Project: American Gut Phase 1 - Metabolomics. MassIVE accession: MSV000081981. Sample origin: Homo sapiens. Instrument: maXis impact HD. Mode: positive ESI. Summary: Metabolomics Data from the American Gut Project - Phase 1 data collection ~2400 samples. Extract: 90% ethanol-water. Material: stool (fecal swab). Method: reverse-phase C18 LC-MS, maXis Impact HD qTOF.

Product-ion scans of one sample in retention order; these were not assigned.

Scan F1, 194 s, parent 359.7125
89.058 : 100.0
90.061 : 5.3
133.084 : 79.2
134.085 : 6.2
144.075 : 45.4
145.016 : 11.0
163.025 : 9.2
166.090 : 70.1
174.069 : 6.9
177.110 : 34.3
178.113 : 4.4
188.100 : 41.8
189.041 : 7.5
207.051 : 9.5
210.116 : 48.3
218.097 : 8.9
221.137 : 13.3
232.127 : 14.8
233.067 : 15.0
234.068 : 5.2
240.110 : 9.2
251.077 : 8.0
254.141 : 8.2
262.122 : 7.8
277.093 : 13.2
284.134 : 4.9
315.158 : 6.3
337.168 : 24.3
337.666 : 5.8
340.712 : 4.9
351.198 : 39.1
351.697 : 5.9

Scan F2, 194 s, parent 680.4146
87.041 : 12.4
89.058 : 76.1
90.062 : 3.2
91.078 : 1.7
117.089 : 2.1
131.068 : 5.9
133.084 : 100.0
134.087 : 4.4
175.093 : 8.0
177.110 : 58.7
178.113 : 9.6
179.130 : 1.5
219.119 : 2.6
221.136 : 19.7
222.137 : 1.4
223.148 : 1.5
265.160 : 11.2
309.187 : 11.6
310.191 : 3.3
327.199 : 3.2
353.215 : 7.8
355.222 : 1.5
371.224 : 2.3
397.243 : 7.8
441.268 : 6.5
459.269 : 2.0
485.294 : 4.8
529.325 : 3.7
547.326 : 1.9
573.348 : 2.9
591.361 : 4.2
592.361 : 1.9
635.384 : 5.5
637.407 : 1.4
661.396 : 2.3
680.414 : 63.2

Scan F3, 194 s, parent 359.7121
80.051 : 5.9
87.042 : 4.1
89.058 : 100.0
133.084 : 54.7
134.087 : 3.5
144.075 : 42.4
161.061 : 4.5
166.089 : 46.4
167.093 : 3.5
173.075 : 3.7
177.111 : 20.7
188.102 : 37.9
189.044 : 3.5
207.053 : 10.0
210.117 : 17.6
221.136 : 6.9
232.128 : 10.9
233.066 : 6.9
240.114 : 4.0
251.080 : 3.4
254.138 : 10.5
271.130 : 3.9
277.092 : 6.8
303.108 : 4.4
337.168 : 11.6
337.677 : 4.1
340.705 : 3.4
351.201 : 23.8
351.699 : 9.9
352.709 : 3.8

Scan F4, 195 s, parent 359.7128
83.088 : 11.2
89.058 : 100.0
122.065 : 10.5
133.083 : 54.8
144.076 : 43.8
147.030 : 8.0
151.064 : 19.8
161.057 : 9.9
166.090 : 31.8
167.092 : 11.4
173.081 : 10.1
177.111 : 36.0
188.102 : 57.1
195.094 : 7.8
197.084 : 11.2
210.113 : 20.8
221.137 : 7.8
246.196 : 7.8
251.077 : 8.9
254.143 : 15.0
262.122 : 10.3
277.093 : 12.2
287.149 : 10.5
309.181 : 8.6
321.126 : 10.7
322.172 : 9.3
337.175 : 8.8
340.714 : 12.8
350.193 : 9.7
351.200 : 28.2
358.198 : 12.2

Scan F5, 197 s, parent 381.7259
87.043 : 4.1
89.058 : 100.0
124.075 : 5.2
133.083 : 74.1
134.088 : 11.7
144.075 : 40.0
145.013 : 3.6
155.096 : 6.7
166.089 : 65.9
175.097 : 3.9
177.110 : 39.1
188.101 : 60.2
189.042 : 8.3
199.125 : 6.6
207.054 : 6.2
210.114 : 36.6
221.136 : 16.7
222.145 : 3.3
232.129 : 26.8
233.068 : 6.8
243.151 : 7.4
254.141 : 15.0
276.150 : 3.4
277.092 : 5.4
351.199 : 5.2
359.185 : 10.5
362.219 : 12.8
362.724 : 12.1
363.233 : 4.7
373.211 : 73.7
373.712 : 11.5
374.211 : 4.8

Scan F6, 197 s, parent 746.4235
743.472 : 1.7
746.423 : 100.0

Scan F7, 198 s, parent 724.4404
87.042 : 14.2
89.058 : 72.0
131.067 : 7.2
133.084 : 100.0
134.091 : 10.5
161.112 : 3.5
175.096 : 7.4
177.110 : 55.7
178.116 : 4.6
179.114 : 3.3
184.110 : 3.6
219.126 : 4.4
221.138 : 10.5
231.115 : 5.3
265.158 : 11.3
283.164 : 7.1
284.120 : 3.8
309.191 : 11.8
327.191 : 4.6
339.113 : 3.6
353.230 : 8.6
364.103 : 3.9
371.216 : 5.9
397.256 : 4.8
441.270 : 4.0
485.300 : 7.1
531.036 : 3.5
563.129 : 3.4
594.171 : 3.4
617.382 : 5.6
621.860 : 6.4
635.390 : 8.4
636.376 : 4.0
673.465 : 3.4
679.390 : 5.5
724.440 : 43.0

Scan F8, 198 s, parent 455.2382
107.047 : 9.2
116.068 : 6.4
122.094 : 18.4
138.055 : 6.8
150.091 : 41.5
166.086 : 34.3
167.088 : 13.3
168.101 : 12.6
173.101 : 6.8
180.100 : 16.9
192.103 : 17.6
210.111 : 70.2
211.122 : 9.4
213.172 : 7.9
218.114 : 8.3
219.122 : 6.6
220.106 : 7.7
246.112 : 8.3
247.081 : 6.2
258.111 : 15.4
275.149 : 11.8
276.126 : 16.1
294.130 : 19.9
312.147 : 26.8
315.127 : 6.8
330.155 : 11.3
335.193 : 100.0
336.196 : 25.5
356.087 : 6.9
361.103 : 9.6
383.199 : 6.2
401.195 : 9.2
419.226 : 6.8
425.149 : 6.6
437.247 : 6.6
453.284 : 6.6

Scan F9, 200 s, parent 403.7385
80.053 : 5.0
89.058 : 82.7
90.061 : 5.3
102.065 : 5.5
124.080 : 8.0
131.067 : 8.0
133.084 : 100.0
134.088 : 9.5
144.076 : 35.6
155.101 : 7.5
166.089 : 49.6
177.111 : 44.7
188.102 : 44.2
195.126 : 4.7
199.124 : 14.7
210.115 : 25.9
221.137 : 30.7
232.128 : 26.1
254.140 : 19.2
262.123 : 4.9
265.165 : 6.5
276.152 : 8.7
277.094 : 6.2
373.210 : 8.1
381.185 : 6.0
384.240 : 25.0
384.753 : 5.8
385.244 : 7.2
392.747 : 6.5
395.224 : 79.3
395.729 : 25.1

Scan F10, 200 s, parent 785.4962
87.041 : 8.1
88.887 : 2.3
89.058 : 100.0
90.062 : 6.0
131.068 : 9.6
133.084 : 97.7
134.086 : 5.1
175.092 : 8.0
177.111 : 29.6
178.112 : 6.1
219.126 : 4.7
221.138 : 5.6
265.168 : 7.3
268.082 : 2.8
309.182 : 3.7
353.214 : 4.4
415.258 : 2.6
441.263 : 2.4
485.297 : 2.4
576.275 : 2.4
636.410 : 2.4
647.126 : 2.3
721.178 : 2.3
723.435 : 4.7
739.485 : 2.3
739.681 : 2.7
767.312 : 2.4
767.462 : 50.2
768.468 : 13.7
769.497 : 3.3
770.473 : 3.3
771.496 : 3.0
781.395 : 2.3
783.377 : 2.6
783.471 : 2.6
785.496 : 85.9

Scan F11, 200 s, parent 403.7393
89.059 : 100.0
90.059 : 3.4
124.079 : 4.6
133.084 : 68.0
134.088 : 4.3
144.075 : 32.2
155.098 : 4.6
166.089 : 53.0
175.094 : 4.7
177.111 : 42.9
187.102 : 3.6
188.101 : 38.8
199.124 : 6.2
210.114 : 40.2
221.136 : 13.0
232.127 : 23.6
233.069 : 6.8
243.148 : 4.3
254.140 : 10.6
265.164 : 4.7
276.156 : 5.1
373.216 : 3.5
381.196 : 3.6
384.234 : 17.9
384.733 : 12.5
385.242 : 4.4
392.745 : 3.6
393.245 : 3.3
395.226 : 67.2
395.729 : 21.5
396.234 : 6.3

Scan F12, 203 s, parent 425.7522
89.058 : 100.0
102.066 : 4.8
124.078 : 9.6
131.067 : 5.2
133.083 : 80.3
134.087 : 7.2
144.077 : 33.4
155.096 : 11.1
166.089 : 43.5
177.110 : 47.5
188.102 : 44.3
199.122 : 9.0
210.115 : 32.8
221.136 : 18.1
232.127 : 36.6
233.069 : 5.3
239.146 : 4.2
243.151 : 8.0
251.077 : 5.2
254.143 : 17.4
265.164 : 6.0
276.154 : 15.0
283.171 : 4.1
373.211 : 5.9
395.225 : 4.1
406.247 : 23.1
406.747 : 5.6
414.762 : 5.6
417.239 : 69.8
417.741 : 16.1
418.240 : 9.6

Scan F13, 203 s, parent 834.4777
87.043 : 2.3
134.088 : 1.6
163.116 : 1.6
215.134 : 1.7
294.163 : 1.8
400.686 : 1.6
807.465 : 1.6
830.525 : 3.7
831.523 : 2.6
834.476 : 100.0

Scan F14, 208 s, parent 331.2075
86.094 : 2.9
95.084 : 2.6
107.046 : 2.4
124.081 : 2.5
133.082 : 2.6
144.053 : 3.0
147.045 : 2.6
147.875 : 2.7
154.049 : 3.6
155.005 : 2.7
168.075 : 3.2
168.101 : 2.5
169.070 : 3.0
170.098 : 2.9
173.130 : 2.9
175.085 : 3.0
176.070 : 2.5
186.057 : 2.6
199.094 : 3.8
206.039 : 3.8
220.950 : 4.1
224.115 : 3.9
236.092 : 3.9
254.115 : 2.7
273.995 : 3.9
277.142 : 2.6
279.172 : 4.9
283.054 : 2.5
284.686 : 2.5
285.142 : 3.2
307.116 : 2.7
329.117 : 3.9
329.143 : 7.2
329.194 : 14.6
329.687 : 3.8
331.206 : 100.0

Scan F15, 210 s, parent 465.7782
87.040 : 16.3
89.057 : 100.0
90.063 : 7.9
102.066 : 7.9
103.036 : 32.8
103.075 : 6.9
131.064 : 6.1
133.083 : 39.8
140.077 : 8.8
144.077 : 8.6
151.098 : 6.1
166.090 : 7.3
177.112 : 19.0
188.106 : 15.0
199.123 : 22.0
221.142 : 27.6
232.128 : 16.9
243.148 : 18.8
258.127 : 6.3
265.156 : 7.6
272.160 : 7.7
298.157 : 6.1
309.195 : 8.3
349.171 : 6.6
382.235 : 6.1
407.251 : 6.6
439.261 : 7.3
446.324 : 11.4
450.275 : 7.4
450.772 : 7.3
459.291 : 15.2
463.212 : 9.5
463.282 : 8.5
463.322 : 6.4
464.222 : 12.0
464.264 : 7.7

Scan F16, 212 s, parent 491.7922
80.052 : 9.4
87.041 : 11.3
89.059 : 100.0
90.063 : 7.6
102.069 : 13.0
131.067 : 10.6
133.083 : 86.5
144.076 : 27.5
146.092 : 8.0
166.087 : 47.3
173.080 : 8.6
175.090 : 7.7
177.110 : 47.8
188.101 : 51.8
195.086 : 9.6
199.117 : 10.7
210.115 : 37.6
221.137 : 33.9
232.129 : 19.2
239.117 : 8.9
254.137 : 30.8
261.127 : 8.7
276.154 : 19.7
305.162 : 7.9
472.291 : 36.5
472.786 : 16.5
475.260 : 9.2
480.799 : 43.1
481.267 : 8.0
481.302 : 20.1
483.280 : 62.8
483.784 : 29.6
484.280 : 16.1
484.789 : 10.7
489.326 : 8.5

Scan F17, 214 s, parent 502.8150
87.041 : 3.6
89.058 : 81.2
90.061 : 5.1
103.036 : 3.0
124.079 : 4.9
131.067 : 4.3
132.077 : 2.7
133.084 : 100.0
144.076 : 16.7
155.098 : 6.6
166.088 : 30.2
175.096 : 3.2
177.110 : 58.4
178.114 : 3.0
188.100 : 15.9
199.122 : 16.5
210.115 : 13.6
221.136 : 36.3
232.130 : 10.8
243.151 : 14.2
252.159 : 3.0
254.139 : 8.3
265.161 : 10.4
309.190 : 3.7
353.215 : 3.6
494.299 : 7.5
494.808 : 4.7
501.258 : 19.3
502.816 : 11.8

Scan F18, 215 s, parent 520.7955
80.053 : 10.3
87.041 : 16.3
89.058 : 100.0
103.036 : 28.2
124.079 : 17.3
131.070 : 13.8
133.084 : 92.2
147.063 : 13.4
155.098 : 11.9
164.106 : 17.1
175.093 : 9.5
177.109 : 34.6
178.114 : 13.6
188.099 : 16.3
199.125 : 29.4
221.135 : 22.2
231.107 : 8.9
232.129 : 12.1
261.129 : 20.6
265.166 : 16.7
276.155 : 10.9
283.145 : 15.4
327.167 : 12.1
345.118 : 8.8
349.180 : 9.3
350.175 : 10.1
353.217 : 8.9
397.250 : 8.9
436.766 : 8.6
459.286 : 9.5
502.308 : 12.1
512.281 : 17.3
512.788 : 27.2
518.247 : 13.4
518.292 : 20.0
519.236 : 11.1

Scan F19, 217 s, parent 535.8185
87.041 : 6.7
89.058 : 93.1
124.080 : 10.6
131.069 : 12.1
133.084 : 100.0
144.075 : 14.5
166.088 : 35.4
177.109 : 55.6
188.104 : 28.3
193.045 : 7.4
194.047 : 7.4
208.134 : 8.2
210.114 : 26.8
217.118 : 8.1
221.135 : 15.4
232.128 : 21.2
233.073 : 10.3
254.142 : 14.2
256.173 : 11.9
265.165 : 14.0
274.176 : 8.9
321.177 : 9.7
343.154 : 11.2
505.297 : 6.7
516.276 : 23.4
517.284 : 11.5
524.828 : 24.1
525.203 : 7.8
525.327 : 22.7
527.305 : 77.3
527.805 : 44.0
528.314 : 26.5
533.323 : 13.2
535.819 : 43.6

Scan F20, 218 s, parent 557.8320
87.041 : 8.0
89.058 : 68.5
124.081 : 10.5
131.066 : 8.3
133.083 : 100.0
134.088 : 12.0
144.076 : 15.7
166.090 : 16.7
175.095 : 8.5
177.111 : 37.8
188.102 : 10.4
210.115 : 30.3
218.095 : 10.7
221.135 : 16.6
232.130 : 13.0
243.153 : 11.6
254.142 : 31.9
276.154 : 13.4
298.167 : 12.1
346.187 : 13.4
538.326 : 15.9
546.844 : 23.6
547.348 : 20.6
547.846 : 9.1
549.317 : 72.6
549.822 : 25.9
550.329 : 13.9
550.822 : 7.4
555.351 : 10.0
555.847 : 6.5
556.278 : 7.5
557.833 : 70.9

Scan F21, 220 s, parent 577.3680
80.055 : 9.0
89.058 : 100.0
90.062 : 11.1
133.084 : 71.5
134.087 : 18.8
144.076 : 15.4
146.092 : 7.8
155.099 : 11.4
166.088 : 20.6
177.110 : 59.7
188.101 : 12.2
193.045 : 11.4
210.115 : 20.3
221.139 : 26.4
232.130 : 16.0
243.115 : 8.0
243.149 : 13.1
254.139 : 14.4
265.167 : 11.7
276.157 : 15.9
295.690 : 9.5
317.703 : 7.7
560.351 : 12.6
560.841 : 11.4
561.339 : 9.6
568.856 : 50.0
569.355 : 41.9
569.867 : 17.6
571.333 : 36.7
571.830 : 29.4
572.358 : 9.7
575.291 : 18.6
577.372 : 17.2

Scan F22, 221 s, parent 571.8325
87.041 : 9.3
89.058 : 100.0
124.078 : 5.7
131.063 : 4.8
133.084 : 79.9
134.081 : 6.3
135.092 : 6.5
144.075 : 18.3
166.089 : 7.6
175.097 : 7.2
177.110 : 63.3
180.103 : 7.7
188.098 : 8.3
199.121 : 10.7
207.048 : 4.8
210.113 : 9.5
219.120 : 8.5
221.136 : 32.1
232.126 : 19.0
243.150 : 5.0
245.938 : 6.1
254.138 : 10.4
276.155 : 9.3
283.170 : 5.8
287.161 : 4.7
298.166 : 6.5
309.184 : 7.2
327.202 : 5.9
353.216 : 6.7
561.340 : 5.1
568.844 : 7.6
569.314 : 14.1
571.825 : 8.4

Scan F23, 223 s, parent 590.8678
87.041 : 10.5
89.058 : 100.0
102.065 : 4.4
117.089 : 5.5
124.079 : 6.8
131.067 : 13.4
133.083 : 75.7
134.090 : 6.2
144.076 : 9.8
146.093 : 10.4
166.089 : 12.8
168.102 : 4.3
177.109 : 38.0
188.100 : 17.6
199.121 : 19.2
210.114 : 16.1
219.121 : 7.3
221.136 : 37.3
232.128 : 17.4
243.147 : 6.0
252.166 : 4.4
254.141 : 19.5
265.164 : 17.6
276.157 : 11.4
295.691 : 5.5
298.165 : 5.2
309.194 : 8.5
353.213 : 4.9
397.250 : 5.8
568.854 : 6.2
571.844 : 4.6
582.356 : 12.3
582.851 : 6.2
588.339 : 4.6
589.314 : 34.9
590.871 : 5.3

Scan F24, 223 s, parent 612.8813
87.041 : 22.0
89.058 : 100.0
117.090 : 12.6
124.080 : 8.7
131.064 : 5.9
133.084 : 73.7
134.090 : 6.0
144.075 : 14.1
146.091 : 7.6
155.096 : 9.3
175.093 : 6.2
177.110 : 74.5
180.101 : 12.5
188.103 : 14.3
194.078 : 6.8
199.125 : 15.0
210.113 : 6.6
221.135 : 27.8
232.126 : 11.2
243.150 : 10.6
254.142 : 7.0
276.155 : 8.1
285.157 : 12.2
295.688 : 10.9
298.172 : 5.9
343.161 : 12.5
344.172 : 35.7
345.178 : 7.7
441.267 : 6.2
468.248 : 48.8
469.255 : 25.6
593.337 : 41.3
594.339 : 8.3
604.364 : 6.0
611.339 : 62.9
612.880 : 25.9

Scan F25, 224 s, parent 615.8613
80.053 : 6.6
89.059 : 88.9
102.067 : 6.0
117.090 : 12.1
124.078 : 6.5
133.084 : 100.0
144.076 : 21.5
155.095 : 7.2
166.089 : 25.2
175.095 : 11.4
177.109 : 48.8
178.116 : 8.5
188.105 : 6.6
208.136 : 6.1
210.115 : 16.2
221.137 : 32.9
232.128 : 6.9
243.148 : 13.0
247.935 : 8.1
254.139 : 18.4
265.166 : 14.7
271.137 : 6.2
276.157 : 6.5
283.174 : 6.7
295.686 : 6.6
345.178 : 6.1
468.265 : 7.0
469.251 : 15.4
470.253 : 7.4
594.341 : 15.1
612.352 : 10.3
612.837 : 6.1
612.880 : 10.5
613.339 : 8.9
613.392 : 11.9
615.865 : 11.1

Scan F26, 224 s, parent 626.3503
89.058 : 29.9
131.069 : 3.6
133.085 : 21.3
177.111 : 23.4
204.975 : 3.7
210.113 : 6.3
221.136 : 6.0
232.128 : 5.6
243.120 : 2.7
243.156 : 4.1
245.936 : 6.6
247.928 : 3.3
269.933 : 3.6
276.153 : 2.7
285.952 : 2.7
287.954 : 2.9
334.956 : 4.1
351.957 : 3.0
393.970 : 3.5
478.989 : 3.3
541.007 : 13.0
542.015 : 3.6
558.015 : 3.4
559.022 : 3.1
615.357 : 13.6
615.864 : 3.5
616.356 : 7.7
622.037 : 4.9
622.904 : 2.8
622.973 : 5.3
623.032 : 100.0
623.337 : 5.0
623.873 : 37.6
624.038 : 22.7
624.371 : 21.1
626.353 : 61.7

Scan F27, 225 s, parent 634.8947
80.054 : 5.3
87.040 : 12.5
89.058 : 69.5
102.065 : 9.7
117.090 : 15.4
131.071 : 7.1
133.084 : 100.0
155.098 : 8.5
166.090 : 10.3
175.089 : 6.7
177.110 : 72.2
178.114 : 7.0
188.102 : 9.9
199.123 : 11.9
210.112 : 5.7
221.135 : 23.1
230.151 : 9.6
232.128 : 13.9
243.148 : 6.9
252.168 : 6.2
265.165 : 9.6
276.155 : 10.9
287.177 : 6.4
295.695 : 8.3
309.190 : 5.0
317.702 : 8.9
327.203 : 8.9
353.212 : 5.2
397.241 : 6.2
631.365 : 6.2
631.855 : 5.7
632.392 : 5.3
633.342 : 36.2
634.894 : 28.9

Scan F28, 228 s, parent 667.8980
87.039 : 8.3
89.058 : 98.8
102.064 : 11.8
103.040 : 7.6
122.060 : 6.8
133.084 : 95.8
134.090 : 10.2
144.073 : 10.0
168.101 : 7.3
175.093 : 6.6
177.110 : 38.9
209.107 : 7.4
210.111 : 7.3
215.084 : 7.3
219.123 : 8.8
220.130 : 6.8
221.136 : 25.0
243.154 : 10.7
247.139 : 7.1
314.081 : 7.3
571.339 : 8.3
595.322 : 6.6
656.902 : 24.5
657.408 : 15.2
657.914 : 9.5
659.384 : 24.9
659.884 : 22.0
660.392 : 8.6
665.293 : 11.0
665.423 : 49.9
665.916 : 36.9
667.896 : 100.0

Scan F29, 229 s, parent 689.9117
89.058 : 43.0
133.085 : 45.8
134.086 : 5.0
144.072 : 10.7
145.044 : 4.8
146.092 : 4.7
166.086 : 15.6
177.111 : 36.9
188.107 : 4.4
221.135 : 12.0
252.157 : 4.7
254.140 : 4.4
274.947 : 5.0
277.089 : 5.1
306.116 : 4.7
309.182 : 5.4
327.198 : 4.2
389.164 : 4.2
445.773 : 5.1
507.210 : 4.7
540.826 : 5.1
541.152 : 4.1
559.306 : 4.6
646.124 : 5.4
678.925 : 19.1
679.434 : 21.0
681.398 : 24.6
681.902 : 16.3
682.397 : 6.6
682.909 : 5.0
687.029 : 4.2
687.438 : 30.5
687.937 : 34.4
689.912 : 100.0

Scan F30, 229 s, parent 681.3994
80.053 : 17.0
89.058 : 58.7
113.055 : 7.8
124.080 : 13.7
133.084 : 100.0
134.086 : 13.3
144.076 : 21.0
155.099 : 15.2
168.107 : 7.5
177.082 : 6.8
177.110 : 84.0
179.123 : 8.9
221.139 : 31.4
222.139 : 9.7
232.125 : 8.0
243.150 : 8.3
245.133 : 7.4
254.144 : 20.7
265.158 : 10.7
275.081 : 8.2
276.152 : 17.3
309.190 : 15.9
353.221 : 7.4
371.226 : 8.2
381.936 : 8.5
383.188 : 7.7
393.225 : 8.0
558.798 : 6.9
670.412 : 10.8
670.907 : 8.5
677.858 : 7.1
678.365 : 15.9
678.859 : 11.3
678.921 : 16.5
679.412 : 22.3
681.391 : 10.8

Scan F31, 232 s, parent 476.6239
80.055 : 12.8
87.041 : 15.8
89.059 : 71.2
90.062 : 4.6
91.071 : 4.4
102.066 : 32.7
105.053 : 4.8
124.079 : 37.5
133.044 : 5.5
133.084 : 100.0
134.091 : 9.0
144.075 : 18.7
146.094 : 22.0
151.069 : 4.6
155.099 : 25.9
168.103 : 16.0
177.109 : 83.0
178.116 : 5.8
187.093 : 6.5
188.101 : 13.0
210.114 : 7.0
221.137 : 28.3
222.138 : 8.0
232.129 : 7.0
234.140 : 4.6
252.151 : 4.5
265.161 : 7.8
310.195 : 4.8
327.154 : 4.4
350.085 : 4.4
351.166 : 4.1
399.194 : 4.9
435.166 : 5.5
459.287 : 6.1
474.201 : 5.6
474.910 : 4.4

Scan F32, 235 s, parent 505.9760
80.053 : 16.9
87.041 : 16.7
89.058 : 100.0
90.059 : 6.0
102.032 : 4.0
102.065 : 18.2
124.079 : 29.9
131.070 : 4.8
133.084 : 65.1
134.064 : 4.6
134.085 : 9.1
146.092 : 20.2
155.098 : 19.1
164.107 : 4.1
166.091 : 5.6
168.103 : 8.2
173.072 : 5.4
175.095 : 4.8
177.110 : 42.0
187.152 : 5.2
190.119 : 9.3
199.124 : 13.6
207.051 : 3.8
221.139 : 25.2
239.145 : 4.7
243.152 : 12.2
265.163 : 4.4
278.165 : 4.0
283.174 : 6.8
301.209 : 5.7
305.177 : 5.0
309.185 : 8.2
397.232 : 5.4
407.153 : 5.3
427.239 : 4.0
503.293 : 9.3

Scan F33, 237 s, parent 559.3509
89.059 : 10.2
115.071 : 1.6
121.100 : 1.5
125.094 : 3.3
133.083 : 3.9
144.077 : 1.5
166.089 : 1.7
171.098 : 1.8
177.109 : 6.3
178.122 : 1.5
197.115 : 6.5
215.126 : 100.0
216.130 : 15.1
217.133 : 2.0
221.138 : 1.6
241.140 : 4.2
259.151 : 12.4
265.164 : 1.5
294.829 : 1.9
303.180 : 15.7
347.209 : 4.2
371.230 : 1.7
373.233 : 1.7
374.226 : 1.3
375.196 : 2.3
391.228 : 3.5
392.236 : 2.2
435.265 : 3.1
523.311 : 22.5
524.318 : 5.1
541.319 : 16.8
542.324 : 5.0
555.979 : 1.6
557.314 : 8.8
557.644 : 4.9
559.351 : 10.5

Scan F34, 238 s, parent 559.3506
80.052 : 3.7
87.040 : 6.2
89.057 : 29.5
90.060 : 4.0
102.065 : 4.9
117.068 : 2.6
123.078 : 2.9
124.080 : 2.7
133.084 : 26.8
155.097 : 6.7
166.087 : 8.2
171.096 : 2.8
175.095 : 6.7
177.110 : 16.8
188.099 : 9.3
215.126 : 100.0
216.130 : 7.7
217.130 : 2.8
221.137 : 6.8
225.185 : 2.6
259.155 : 9.2
260.156 : 3.4
276.154 : 3.9
303.173 : 10.3
347.205 : 9.3
353.205 : 3.9
375.201 : 3.9
506.381 : 2.8
523.309 : 15.4
524.306 : 4.8
541.323 : 11.1
542.325 : 4.3
557.214 : 3.4
557.304 : 12.8
557.654 : 4.7
559.356 : 15.1

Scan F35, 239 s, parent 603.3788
89.059 : 5.3
125.094 : 5.1
133.084 : 8.2
134.089 : 3.6
171.098 : 1.4
177.109 : 3.8
180.100 : 9.4
197.110 : 3.6
215.126 : 100.0
216.130 : 14.8
217.128 : 1.7
221.132 : 1.8
259.152 : 13.7
260.153 : 1.7
301.147 : 2.4
302.155 : 1.5
303.175 : 11.2
315.134 : 3.5
317.148 : 2.7
329.186 : 1.2
345.196 : 1.1
347.203 : 5.8
348.209 : 1.7
391.241 : 1.4
401.197 : 1.4
419.222 : 1.9
435.258 : 3.3
465.210 : 1.6
523.309 : 1.9
567.342 : 12.6
568.346 : 5.9
569.326 : 1.2
585.351 : 19.0
586.348 : 5.5
587.356 : 3.8
603.377 : 19.4

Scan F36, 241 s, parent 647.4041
87.043 : 2.0
89.058 : 10.4
115.074 : 2.7
125.095 : 3.5
126.096 : 1.4
133.085 : 11.9
171.100 : 1.5
177.109 : 4.6
188.102 : 1.6
189.115 : 2.7
197.115 : 6.3
198.124 : 1.3
199.125 : 1.6
215.126 : 100.0
216.128 : 12.7
241.143 : 4.2
259.152 : 14.5
260.154 : 3.5
275.706 : 1.3
303.177 : 12.9
304.186 : 1.3
305.177 : 1.3
329.201 : 1.8
347.207 : 8.6
371.231 : 1.6
391.230 : 4.1
435.259 : 1.9
567.328 : 1.6
611.366 : 11.6
612.364 : 1.6
629.373 : 13.4
630.384 : 5.8
631.383 : 2.0
644.297 : 1.3
645.344 : 1.4
647.407 : 29.2

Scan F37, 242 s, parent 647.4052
89.058 : 10.5
125.094 : 7.0
133.083 : 9.0
153.089 : 3.2
177.113 : 4.3
189.109 : 1.3
197.113 : 1.7
199.131 : 1.8
215.125 : 100.0
216.130 : 8.8
217.133 : 3.6
239.141 : 1.4
241.140 : 5.0
243.144 : 1.4
259.151 : 10.0
265.163 : 1.9
285.173 : 1.7
301.157 : 1.4
303.178 : 12.1
304.184 : 2.4
307.194 : 1.7
329.196 : 2.0
347.202 : 4.7
348.203 : 2.5
389.191 : 1.5
391.233 : 4.1
435.260 : 2.8
441.271 : 1.5
479.293 : 1.8
611.304 : 1.4
611.365 : 11.0
612.365 : 4.7
629.375 : 20.3
630.368 : 4.1
644.011 : 2.3
647.405 : 30.5

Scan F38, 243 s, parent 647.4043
89.058 : 7.9
97.094 : 2.9
125.094 : 2.8
133.083 : 10.9
189.116 : 4.6
197.112 : 2.7
208.064 : 2.8
215.127 : 100.0
216.129 : 11.5
245.110 : 2.9
259.150 : 19.8
303.177 : 14.4
307.182 : 2.9
347.201 : 3.5
347.221 : 4.1
349.208 : 5.6
391.229 : 3.1
429.251 : 3.2
441.805 : 2.8
472.145 : 3.2
479.276 : 4.2
508.735 : 2.9
511.726 : 2.9
567.217 : 2.9
604.304 : 2.8
611.361 : 7.3
612.365 : 4.1
629.376 : 17.4
630.370 : 7.2
636.267 : 3.9
641.865 : 2.9
644.016 : 3.6
644.351 : 3.4
645.013 : 3.6
645.702 : 6.1
647.403 : 19.2

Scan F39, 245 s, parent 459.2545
89.057 : 14.3
115.074 : 3.0
121.063 : 3.5
123.025 : 3.1
133.080 : 5.4
147.117 : 3.6
168.106 : 3.8
172.115 : 3.5
197.091 : 3.2
197.133 : 3.7
198.123 : 3.3
199.135 : 3.7
228.100 : 3.5
228.119 : 3.7
233.090 : 3.2
237.163 : 3.1
257.136 : 3.0
260.125 : 4.0
265.157 : 3.2
275.166 : 4.7
277.107 : 3.8
297.149 : 5.0
298.113 : 3.1
309.169 : 3.8
340.934 : 4.1
383.186 : 3.9
396.190 : 4.1
414.352 : 4.0
423.503 : 4.5
426.302 : 3.9
442.292 : 3.9
442.824 : 4.1
456.233 : 3.5
457.193 : 4.1
457.301 : 4.7
459.254 : 100.0

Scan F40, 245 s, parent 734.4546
89.057 : 9.9
125.094 : 4.3
126.101 : 2.3
133.082 : 7.4
166.091 : 2.9
173.070 : 2.3
177.111 : 9.0
179.109 : 2.2
189.114 : 2.7
197.116 : 6.4
215.126 : 100.0
216.131 : 20.5
217.135 : 3.7
221.132 : 4.0
241.135 : 3.0
251.164 : 2.7
257.089 : 2.4
259.153 : 23.2
260.166 : 3.3
285.170 : 3.3
303.180 : 25.8
305.183 : 2.2
329.195 : 6.3
347.203 : 10.7
391.238 : 5.3
435.255 : 3.0
523.310 : 2.4
663.506 : 2.8
699.416 : 6.6
700.419 : 2.6
717.433 : 21.4
718.407 : 2.8
731.351 : 3.3
731.430 : 2.3
732.335 : 3.1
734.455 : 90.7
